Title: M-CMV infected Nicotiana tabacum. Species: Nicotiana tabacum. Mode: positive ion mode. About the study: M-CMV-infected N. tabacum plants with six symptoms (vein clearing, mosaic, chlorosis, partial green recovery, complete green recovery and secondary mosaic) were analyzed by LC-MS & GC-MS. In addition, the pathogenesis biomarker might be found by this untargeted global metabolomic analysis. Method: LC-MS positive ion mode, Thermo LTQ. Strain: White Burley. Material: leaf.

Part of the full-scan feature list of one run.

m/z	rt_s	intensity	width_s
820.8	335	3.2e4	4
846.7	335	1.8e4	10
913.9	335	1.4e4	7
738.7	335	1.3e4	5
748.6	335	1.3e4	6
422.1	335	1.2e4	2
299.3	336	3.0e4	3
789.8	336	2.7e4	2
606.6	336	2.0e4	4
844.6	336	1.4e4	5
943.9	336	1.3e4	3
610.7	336	1.3e4	3
716.2	336	1.2e4	4
905.0	336	3.3e4	9
295.4	336	3.1e4	3
798.7	336	2.8e4	4
331.5	336	2.5e4	5
493.9	336	2.3e4	3
315.3	336	2.1e4	2
878.0	336	2.1e4	4
914.4	336	2.0e4	3
857.7	336	1.8e4	5
762.3	336	1.6e4	4
894.7	336	1.3e4	4
928.6	336	1.3e4	4
529.6	336	1.2e4	3
645.6	336	1.1e4	9
889.9	337	3.5e4	7
337.4	337	3.1e4	3
498.9	337	1.8e4	3
600.5	337	1.7e4	3
924.7	337	1.7e4	7
921.9	337	1.5e4	3
813.7	337	1.5e4	11
644.6	337	1.4e4	3
993.3	337	1.3e4	2
821.8	337	1.3e4	9
716.7	337	1.3e4	4
981.8	337	1.3e4	4
430.7	337	1.3e4	6
985.6	337	1.2e4	5
923.7	337	1.1e4	5
628.0	337	5.8e4	2
881.9	337	3.6e4	3
291.2	337	3.4e4	2
901.9	337	3.0e4	11
313.3	337	2.4e4	3
307.3	337	2.1e4	3
512.5	337	2.0e4	2
629.9	337	1.8e4	3
991.8	337	1.8e4	3
835.7	337	1.8e4	6
482.3	337	1.8e4	3
294.5	337	1.6e4	4
807.9	337	1.6e4	2
518.6	337	1.5e4	2
369.4	337	1.4e4	3
670.6	337	1.3e4	2
975.0	337	1.3e4	4
335.4	337	1.3e4	8
938.1	337	1.2e4	5
867.9	337	1.1e4	3
380.3	337	3.7e4	5
424.5	337	3.3e4	2
890.5	337	2.6e4	10
385.5	337	2.2e4	2
905.3	337	2.2e4	4
496.6	337	2.1e4	3
706.8	337	2.0e4	4
351.4	337	1.9e4	9
429.5	337	1.6e4	4
468.6	337	1.5e4	3
845.8	337	1.4e4	6
919.9	337	1.3e4	4
684.5	337	1.3e4	4
292.3	338	5.1e4	2
722.8	338	3.7e4	5
849.7	338	3.4e4	5
336.2	338	2.8e4	2
879.0	338	2.3e4	4
341.5	338	1.8e4	6
864.2	338	1.6e4	2
372.3	338	2.7e4	3
330.2	339	2.9e4	4
777.3	339	1.2e4	4
957.5	339	4.3e4	2
270.4	339	4.1e4	2
449.6	339	2.3e4	4
934.5	339	1.7e4	4
726.7	339	1.1e4	2
443.7	340	6.9e4	2
613.6	340	3.4e4	6
427.4	340	2.9e4	3
774.8	340	1.4e4	7
346.2	340	5.0e4	7
350.4	341	1.8e4	4
896.6	341	1.6e4	5
668.2	341	1.4e4	2
355.4	341	1.2e4	15
903.4	341	4.4e4	7
785.9	341	1.6e4	3
976.0	341	1.5e4	4
941.7	341	1.3e4	1
191.3	341	1.3e4	3
611.2	341	1.2e4	4
541.2	341	1.1e4	2
899.8	341	1.1e4	8
159.0	341	3.9e4	66
836.5	341	2.0e4	2
780.5	341	1.2e4	2
271.3	342	4.7e4	2
861.7	342	1.7e4	17
166.1	342	1.4e4	9
743.9	342	1.2e4	4
300.4	342	6.0e4	2
901.9	342	3.0e4	21
905.1	342	2.6e4	4
381.4	342	2.2e4	2
975.0	342	1.9e4	4
322.5	342	1.9e4	3
636.3	342	1.7e4	4
668.8	342	1.7e4	3
858.7	342	1.6e4	12
787.0	342	1.5e4	4
692.3	342	1.1e4	2
852.8	343	2.9e4	10
617.7	343	2.1e4	5
601.3	343	1.7e4	3
823.8	343	1.6e4	9
654.7	343	1.3e4	6
803.7	343	1.3e4	5
808.5	343	1.2e4	5
256.4	343	6.4e4	2
834.3	343	6.3e4	7
832.2	343	5.1e4	7
305.4	343	4.7e4	2
951.9	343	4.1e4	4
311.4	343	3.8e4	3
789.9	343	2.6e4	2
862.6	343	2.5e4	5
379.4	343	1.9e4	11
615.5	343	1.9e4	11
829.9	343	1.8e4	2
815.5	343	1.7e4	4
637.6	343	1.4e4	4
821.5	343	1.4e4	4
993.9	343	1.4e4	3
664.4	343	1.3e4	5
893.3	343	1.3e4	4
758.0	343	1.2e4	4
273.4	343	1.2e4	2
989.9	343	1.2e4	8
584.5	343	1.1e4	7
879.5	344	3.9e4	4
825.8	344	3.5e4	4
853.9	344	3.2e4	4
289.3	344	2.9e4	2
873.8	344	2.7e4	9
975.7	344	2.3e4	19
921.9	344	2.1e4	7
764.3	344	1.7e4	6
855.4	344	1.7e4	3
740.3	344	1.3e4	4
819.9	344	1.2e4	3
623.7	344	1.2e4	10
928.9	344	1.1e4	7
686.3	344	6.0e4	4
745.7	344	3.5e4	4
614.5	344	2.7e4	10
722.8	344	2.4e4	7
852.0	344	2.4e4	4
947.7	344	2.4e4	8
569.2	344	2.2e4	2
768.1	344	1.3e4	5
448.3	345	2.8e4	4
906.4	345	2.7e4	6
295.9	345	2.4e4	21
611.6	345	2.1e4	4
992.5	345	2.0e4	3
856.6	345	1.9e4	6
896.1	345	1.4e4	5
158.4	345	1.4e4	4
987.8	345	1.3e4	12
667.6	345	1.3e4	3
840.0	345	1.2e4	7
218.1	345	1.1e4	15
612.4	345	4.1e4	7
906.0	345	2.5e4	8
688.3	345	1.8e4	4
976.6	345	1.8e4	14
192.3	345	1.6e4	10
897.9	345	1.1e4	8
783.8	345	5.9e4	3
834.7	345	4.9e4	13
630.5	345	4.0e4	4
282.4	345	2.5e4	3
889.6	345	2.4e4	5
785.8	345	2.3e4	2
635.7	345	1.9e4	4
860.7	345	1.9e4	12
